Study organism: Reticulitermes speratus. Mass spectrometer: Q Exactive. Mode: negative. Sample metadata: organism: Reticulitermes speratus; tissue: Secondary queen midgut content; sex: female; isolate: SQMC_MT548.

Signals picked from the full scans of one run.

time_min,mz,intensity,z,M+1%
49.82,350.910,4.7e4,-,-
49.82,496.788,4.7e4,-,-
49.82,349.867,4.5e4,-,-
50.02,336.858,1.7e5,-,-
50.02,349.867,5.0e4,-,-
50.02,482.788,4.3e4,-,-
50.24,489.282,5.2e4,-,-
50.39,336.858,2.7e5,1,12
50.39,419.984,1.4e5,-,-
50.39,482.788,7.7e4,-,-
50.39,335.861,6.9e4,-,-
50.39,349.867,6.7e4,-,-
50.39,350.910,5.7e4,-,-
50.39,340.835,5.2e4,-,-
50.39,453.786,4.5e4,-,-
50.39,305.860,4.3e4,-,-
50.79,409.955,5.4e4,-,-
50.94,451.291,6.6e4,-,-
50.97,336.858,1.9e5,-,-
50.97,482.788,5.4e4,-,-
50.97,349.867,5.3e4,-,-
50.97,453.785,4.2e4,1,25
51.27,336.858,1.7e5,-,-
51.27,482.788,4.8e4,-,-
51.55,307.856,2.9e5,-,-
51.55,336.858,2.4e5,1,11
51.55,482.788,7.5e4,-,-
51.55,335.861,6.6e4,-,-
51.55,349.866,5.8e4,1,21
51.55,453.785,5.1e4,-,-
51.55,377.937,4.1e4,-,-
51.55,340.853,4.1e4,-,-
51.86,336.858,2.5e5,-,-
51.86,482.788,5.9e4,-,-
51.86,453.785,5.6e4,-,-
51.86,350.910,4.8e4,-,-
51.86,484.789,4.6e4,-,-
52.15,482.789,4.1e4,1,27
53.34,325.184,8.5e4,-,-
54.09,297.153,4.5e4,-,-
